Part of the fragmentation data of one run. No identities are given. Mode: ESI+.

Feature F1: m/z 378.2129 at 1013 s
>33% at m/z 361.287,360.229,248.140,157.060,98.988.
8-33% at m/z 343.001,318.308,115.082,113.100,95.109.

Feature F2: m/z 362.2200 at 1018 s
>33% at m/z 345.151,344.315.
8-33% at m/z 157.030,115.026,113.008,111.105,99.085,97.112.
<8% at m/z 123.127,101.061.

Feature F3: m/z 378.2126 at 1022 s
>33% at m/z 361.268,360.325,99.130.
8-33% at m/z 248.177,157.042,155.079,115.153,113.045,111.046,101.037.

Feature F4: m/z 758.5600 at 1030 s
>33% at m/z 184.060.
8-33% at m/z 185.052.
<8% at m/z 495.385,186.058.

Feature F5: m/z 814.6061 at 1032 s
>33% at m/z 631.470,184.073,146.982.
8-33% at m/z 755.461,609.487.
<8% at m/z 705.883,651.526,580.682,481.921,307.984.

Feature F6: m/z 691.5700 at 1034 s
>33% at m/z 184.074.
8-33% at m/z 186.078,185.077.
<8% at m/z 125.000.

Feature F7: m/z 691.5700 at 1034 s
>33% at m/z 184.128.
8-33% at m/z 673.636,186.061,185.068.
<8% at m/z 672.636,593.664,592.575.

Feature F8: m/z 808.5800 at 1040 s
>33% at m/z 183.993.
8-33% at m/z 185.029.
<8% at m/z 186.018.

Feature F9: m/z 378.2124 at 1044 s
>33% at m/z 361.218,360.244,248.210,157.034,113.066,99.093.
8-33% at m/z 149.171,141.049,123.095,115.132.

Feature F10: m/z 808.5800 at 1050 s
>33% at m/z 184.065.
8-33% at m/z 185.050.
<8% at m/z 808.589,521.328,186.036.

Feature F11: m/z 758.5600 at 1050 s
>33% at m/z 184.073.
8-33% at m/z 186.106,185.039.
<8% at m/z 699.543,698.394,503.288.

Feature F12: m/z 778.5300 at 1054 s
>33% at m/z 778.536,719.463,595.470,146.982.
8-33% at m/z 573.488.
<8% at m/z 465.238,184.074.

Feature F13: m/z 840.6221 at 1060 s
>33% at m/z 782.556.
8-33% at m/z 781.530,657.543,502.412.
<8% at m/z 823.672,805.713,804.667,780.612,778.522,770.427.

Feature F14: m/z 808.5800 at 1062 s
>33% at m/z 748.529,184.053.
8-33% at m/z 749.488,747.568,185.009.
<8% at m/z 624.511,623.545,622.649,186.016.

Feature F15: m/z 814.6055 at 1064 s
>33% at m/z 184.074.
8-33% at m/z 814.598,504.341,503.332,502.328.
<8% at m/z 806.066,439.685,245.089,242.230,223.014.

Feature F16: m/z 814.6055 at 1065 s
>33% at m/z 756.643.
8-33% at m/z 755.759,674.182,673.419.
<8% at m/z 797.563,796.444,779.635,754.718,629.668,502.390.

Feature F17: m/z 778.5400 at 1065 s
>33% at m/z 719.463,595.470,146.982.
8-33% at m/z 778.536,573.488.
<8% at m/z 463.222,441.239,184.074.

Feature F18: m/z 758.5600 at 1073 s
>33% at m/z 184.061.
8-33% at m/z 185.007.
<8% at m/z 758.568,740.521,634.565,503.226,186.008.

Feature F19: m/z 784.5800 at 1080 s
>33% at m/z 184.050.
8-33% at m/z 725.482,185.040.
<8% at m/z 784.584,767.523,724.520,521.348,503.349,186.029.

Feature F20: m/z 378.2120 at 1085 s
>33% at m/z 361.292,360.265,157.170,113.074,99.026.
8-33% at m/z 318.288,290.219,248.151,231.122,141.124.

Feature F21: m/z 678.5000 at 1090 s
>33% at m/z 537.479.
8-33% at m/z 536.475,535.471,184.074.
<8% at m/z 210.194,209.190,135.117,121.101,109.101,95.085.

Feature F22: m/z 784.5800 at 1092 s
>33% at m/z 184.074.
8-33% at m/z 185.041.
<8% at m/z 186.061.

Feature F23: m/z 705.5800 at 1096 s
>33% at m/z 184.068.
8-33% at m/z 687.603,186.051,185.054.
<8% at m/z 686.615.

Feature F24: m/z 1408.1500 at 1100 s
>33% at m/z 887.662,886.694,704.609,703.658.
8-33% at m/z 888.604,705.575.
<8% at m/z 718.635,717.650,686.631,685.655.

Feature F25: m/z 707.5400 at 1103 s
>33% at m/z 184.064.
8-33% at m/z 186.130,185.081.
<8% at m/z 689.761,187.189.

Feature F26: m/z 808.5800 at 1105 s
>33% at m/z 184.052.
8-33% at m/z 185.050.
<8% at m/z 551.494,186.004.

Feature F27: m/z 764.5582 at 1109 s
>33% at m/z 184.044.
8-33% at m/z 623.565,524.366.
<8% at m/z 734.390,705.661,704.604,602.777,584.680,480.359,262.273.

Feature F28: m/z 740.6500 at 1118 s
>33% at m/z 184.094.
8-33% at m/z 722.748,599.625,186.083,185.064.
<8% at m/z 723.628,721.853,710.866,681.519.

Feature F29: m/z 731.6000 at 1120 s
>33% at m/z 184.061.
8-33% at m/z 713.645,186.077,185.102.

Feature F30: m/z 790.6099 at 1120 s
>33% at m/z 732.590,184.061.
8-33% at m/z 731.581,730.510,649.633.
<8% at m/z 773.580,772.381,760.222,610.692,524.438.

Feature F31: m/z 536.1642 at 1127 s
>33% at m/z 299.062,281.051,149.045.
8-33% at m/z 415.037,359.029,344.977,341.018,326.966,221.085,147.066.

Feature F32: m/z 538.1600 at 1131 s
>33% at m/z 417.035,301.059,299.062,283.048,282.052,281.051,149.045.
8-33% at m/z 300.062,151.042,147.065.

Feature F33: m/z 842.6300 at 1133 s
>33% at m/z 804.651,784.664,783.554.
8-33% at m/z 805.612.
<8% at m/z 824.688,812.360,789.383,782.235,659.568,184.093.

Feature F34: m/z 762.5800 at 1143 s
>33% at m/z 186.078,185.077,184.073.
8-33% at m/z 187.081.
<8% at m/z 188.081,127.004,125.000.

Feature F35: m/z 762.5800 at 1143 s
>33% at m/z 186.073,185.069,184.059.
8-33% at m/z 187.077.
<8% at m/z 499.441,188.050.

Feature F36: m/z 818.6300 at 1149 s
>33% at m/z 760.638,184.013.
8-33% at m/z 780.604,759.513.
<8% at m/z 801.778,790.791,781.596,777.554,635.599,532.412.

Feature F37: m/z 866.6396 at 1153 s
>33% at m/z 808.632.
8-33% at m/z 806.601,502.358.
<8% at m/z 866.643,849.579,848.750,807.622,683.646,584.409,504.404.

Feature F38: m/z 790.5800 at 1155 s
>33% at m/z 184.077.
8-33% at m/z 649.509,550.299.
<8% at m/z 731.585,662.617,650.420,504.346,502.349,480.450,478.428.

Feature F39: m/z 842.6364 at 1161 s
>33% at m/z 659.502,184.074,146.982.
8-33% at m/z 783.488,637.520.
<8% at m/z 561.669,523.030,488.814,382.969,357.914.

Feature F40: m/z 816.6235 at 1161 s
>33% at m/z 184.033.
8-33% at m/z 758.633,757.445,675.561,674.827,550.397.
<8% at m/z 773.545,505.344,504.354,502.299.

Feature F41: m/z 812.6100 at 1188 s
>33% at m/z 184.055.
8-33% at m/z 185.053.
<8% at m/z 753.599,523.487,522.464,186.036.

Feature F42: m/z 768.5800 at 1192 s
>33% at m/z 184.075.
8-33% at m/z 185.018.
<8% at m/z 709.519,627.522,587.625,528.313,527.352,526.334,481.474,186.048.

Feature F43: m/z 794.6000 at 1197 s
>33% at m/z 735.502,184.082.
8-33% at m/z 611.528,185.054.
<8% at m/z 553.457,528.488,527.351,526.316,507.447,186.161.

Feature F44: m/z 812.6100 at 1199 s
>33% at m/z 184.082.
8-33% at m/z 185.026.
<8% at m/z 769.514,753.525,752.513,186.042.

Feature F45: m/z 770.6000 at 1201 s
>33% at m/z 184.049.
8-33% at m/z 185.033.
<8% at m/z 186.048.

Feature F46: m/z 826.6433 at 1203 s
>33% at m/z 768.736,767.644.
8-33% at m/z 809.625,808.664,791.697,766.796,643.530,464.443,462.407,184.195.

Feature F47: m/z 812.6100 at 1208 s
>33% at m/z 184.017.
8-33% at m/z 185.017.
<8% at m/z 753.580,752.521,186.023.

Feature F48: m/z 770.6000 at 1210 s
>33% at m/z 184.057.
8-33% at m/z 185.061.
<8% at m/z 503.434,186.048.

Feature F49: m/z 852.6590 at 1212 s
>33% at m/z 794.666,793.579.
8-33% at m/z 834.783,834.029,792.760,735.642,734.884,711.629,669.576,478.424.

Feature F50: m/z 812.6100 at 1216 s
>33% at m/z 184.083.
8-33% at m/z 185.053.
<8% at m/z 555.467,497.370,186.034.

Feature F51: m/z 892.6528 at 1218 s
>33% at m/z 834.702.
8-33% at m/z 761.783.
<8% at m/z 874.915,856.867,833.760,832.735,804.161,760.834,554.469,490.474.

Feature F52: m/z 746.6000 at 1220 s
>33% at m/z 703.478,184.023.
8-33% at m/z 605.509,186.057,185.052.
<8% at m/z 623.593,481.270,386.207.

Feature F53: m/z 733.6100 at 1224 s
>33% at m/z 184.021.
8-33% at m/z 715.655,186.047,185.074.
<8% at m/z 609.594.

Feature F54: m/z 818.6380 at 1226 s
>33% at m/z 760.675.
8-33% at m/z 759.559,184.143.
<8% at m/z 801.720,800.861,690.467,676.993,552.448,506.728,504.423.

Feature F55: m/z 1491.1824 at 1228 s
>33% at m/z 944.717,943.710,761.642,760.640,732.662,731.651.
8-33% at m/z 774.666.
<8% at m/z 775.666,746.685,745.678.

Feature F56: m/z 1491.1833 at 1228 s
>33% at m/z 943.744,760.694,731.723.
8-33% at m/z 774.756.
<8% at m/z 942.533,914.812,884.688,863.810,745.714,713.777.

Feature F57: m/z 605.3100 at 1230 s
>33% at m/z 605.316,335.177,279.115,271.206.
8-33% at m/z 493.190,297.125,243.174,223.052,215.143,213.164.

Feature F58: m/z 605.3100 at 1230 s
>33% at m/z 549.271,335.166,279.121,271.195.
8-33% at m/z 493.215,297.088,241.120,215.120.
<8% at m/z 243.204,223.102.

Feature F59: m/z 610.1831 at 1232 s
>33% at m/z 355.070.
8-33% at m/z 415.037,400.985,299.062,285.010,281.051,266.999,239.095,221.084,149.045.

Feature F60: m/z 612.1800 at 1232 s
>33% at m/z 357.068,356.071,355.070,221.085.
8-33% at m/z 402.983,287.007,285.010,281.051,223.081,149.045.

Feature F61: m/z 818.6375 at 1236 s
>33% at m/z 760.668.
8-33% at m/z 759.659,184.114.
<8% at m/z 801.795,783.854,758.634,677.351,635.492,552.484,504.463.

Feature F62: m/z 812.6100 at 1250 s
>33% at m/z 184.071.
8-33% at m/z 185.063.
<8% at m/z 527.383,526.382,525.487,186.138.

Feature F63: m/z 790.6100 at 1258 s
>33% at m/z 186.078,185.077,184.073.
8-33% at m/z 187.081.
<8% at m/z 188.083,127.004,125.000.

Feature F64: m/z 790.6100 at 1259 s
>33% at m/z 186.034,185.029,184.058.
<8% at m/z 527.408,526.407,188.137,187.073.

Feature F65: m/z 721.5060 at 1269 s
>33% at m/z 184.073.
8-33% at m/z 280.299,185.078.
<8% at m/z 656.910,567.495,537.604,519.113,281.301,157.877,125.000.

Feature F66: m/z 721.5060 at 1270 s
>33% at m/z 597.675,184.096.
8-33% at m/z 703.807,663.649,647.273,596.687,591.553,575.640,535.351,185.029.

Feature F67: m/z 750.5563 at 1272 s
>33% at m/z 184.073.
8-33% at m/z 185.077,146.982.
<8% at m/z 626.519,625.520,604.540,603.535,387.289,186.078,124.999.

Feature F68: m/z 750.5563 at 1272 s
>33% at m/z 626.590,625.576,184.047.
8-33% at m/z 732.690,707.598,392.385,390.340,364.370,185.022.
<8% at m/z 663.611.

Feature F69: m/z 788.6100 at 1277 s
>33% at m/z 184.018.
8-33% at m/z 788.604,185.032.
<8% at m/z 525.458,503.505,186.031.

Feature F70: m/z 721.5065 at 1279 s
>33% at m/z 184.073.
8-33% at m/z 186.078,185.077.
<8% at m/z 481.340,187.082,125.000.

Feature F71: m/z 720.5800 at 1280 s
>33% at m/z 184.050.
8-33% at m/z 186.103,185.075.
<8% at m/z 702.983,596.769,579.658,480.498,479.530,478.393.

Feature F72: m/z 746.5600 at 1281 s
>33% at m/z 605.549,184.020.
8-33% at m/z 604.548,603.561,185.056.
<8% at m/z 728.651,727.786,606.482,505.414,186.046.

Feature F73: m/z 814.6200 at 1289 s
>33% at m/z 184.096.
8-33% at m/z 185.073.
<8% at m/z 186.058.

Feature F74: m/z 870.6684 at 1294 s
>33% at m/z 812.651,811.547.
<8% at m/z 852.732,840.972,834.771,721.376,687.669,580.305,550.402,184.094.

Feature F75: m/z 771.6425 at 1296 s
>33% at m/z 184.102.
8-33% at m/z 753.721,711.599.
<8% at m/z 712.604,710.629,630.688,504.393,185.039.

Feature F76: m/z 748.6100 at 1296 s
>33% at m/z 184.069.
8-33% at m/z 186.044,185.070.
<8% at m/z 748.615,705.604.

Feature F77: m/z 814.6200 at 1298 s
>33% at m/z 184.102.
8-33% at m/z 771.570,185.070.
<8% at m/z 525.452,367.173,186.090.

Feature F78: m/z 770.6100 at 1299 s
>33% at m/z 711.646,710.668,184.086.
8-33% at m/z 709.679,629.675.
<8% at m/z 586.669,564.671,530.417,506.383,504.400.

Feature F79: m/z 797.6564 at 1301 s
>33% at m/z 184.053.
8-33% at m/z 779.651,737.594.
<8% at m/z 755.547,738.582,736.582,656.647,655.811,186.219,185.050.

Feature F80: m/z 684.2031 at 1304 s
>33% at m/z 429.089,359.029,355.071,341.018,221.085.
8-33% at m/z 400.985,285.010,281.051,225.043,149.045.

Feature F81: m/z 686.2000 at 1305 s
>33% at m/z 431.087,361.026,359.029,357.068,355.070,343.016,342.018,341.018,221.085,149.045.

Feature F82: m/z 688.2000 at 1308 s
>33% at m/z 363.025,361.026,357.068,345.014,344.016,343.015,341.017,223.080,221.085,149.045.

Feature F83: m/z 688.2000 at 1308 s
>33% at m/z 433.117,432.119,431.159.
8-33% at m/z 430.154,429.121,359.082,358.084,357.076,356.077,343.056.

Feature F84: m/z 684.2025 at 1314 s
>33% at m/z 429.089,359.028,355.070,341.018,221.084.
8-33% at m/z 400.985,285.009,281.051,225.043,149.045.

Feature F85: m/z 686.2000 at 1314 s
>33% at m/z 431.088,361.026,359.029,357.067,355.070,343.016,342.018,341.018,221.084,149.045.

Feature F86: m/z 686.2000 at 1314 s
>33% at m/z 431.088,430.107,429.084.
8-33% at m/z 357.083,355.061.
<8% at m/z 669.494,447.223,356.164,343.019,340.902.

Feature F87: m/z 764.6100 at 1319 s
>33% at m/z 184.038.
8-33% at m/z 185.031.
<8% at m/z 186.041.

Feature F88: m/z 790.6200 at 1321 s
>33% at m/z 184.062.
8-33% at m/z 185.036.
<8% at m/z 768.411,747.509,525.433,186.034.

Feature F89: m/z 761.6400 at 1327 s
>33% at m/z 184.061.
8-33% at m/z 743.745,186.047,185.071.
<8% at m/z 742.772.

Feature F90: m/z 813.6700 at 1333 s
>33% at m/z 184.054.
8-33% at m/z 795.761,794.725,753.586,185.052.
<8% at m/z 754.568,752.614,629.599,186.059.

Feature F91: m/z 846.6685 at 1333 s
>33% at m/z 788.780.
8-33% at m/z 787.668.
<8% at m/z 828.743,825.883,823.727,816.293,786.612,663.596,184.140.

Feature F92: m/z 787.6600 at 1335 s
>33% at m/z 184.019.
8-33% at m/z 769.767,186.164,185.106.

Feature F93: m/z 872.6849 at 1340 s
>33% at m/z 814.705,813.671.
8-33% at m/z 842.512,184.104.
<8% at m/z 855.790,855.016,843.367,833.791,812.691,689.732.

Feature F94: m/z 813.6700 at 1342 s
>33% at m/z 184.064.
8-33% at m/z 795.769,794.807,185.066.
<8% at m/z 794.142,754.710,753.694,186.041.

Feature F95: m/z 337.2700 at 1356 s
>33% at m/z 319.223,263.229,245.196.
8-33% at m/z 175.133,163.101,149.106,121.052,109.096,95.076,81.074.

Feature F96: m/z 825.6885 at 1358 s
>33% at m/z 184.025.
8-33% at m/z 807.712,766.619,765.657.
<8% at m/z 796.307,795.534,764.697,642.673,185.024.

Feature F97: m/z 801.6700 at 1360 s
>33% at m/z 184.053.
8-33% at m/z 783.835,782.755,185.048.
<8% at m/z 801.670,741.613,186.035.

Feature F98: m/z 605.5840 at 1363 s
>33% at m/z 588.557,570.625,346.379,299.294.
<8% at m/z 586.780,569.795,300.295.

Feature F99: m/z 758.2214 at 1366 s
>33% at m/z 415.037,359.029,355.071,341.018,299.062,281.051,221.085,149.045.
8-33% at m/z 225.043,184.074.

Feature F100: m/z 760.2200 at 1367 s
>33% at m/z 417.035,359.029,343.015,341.018,299.062,283.048,281.051,221.085,184.074,149.045.

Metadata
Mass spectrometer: LTQ Velos ETD
Sample: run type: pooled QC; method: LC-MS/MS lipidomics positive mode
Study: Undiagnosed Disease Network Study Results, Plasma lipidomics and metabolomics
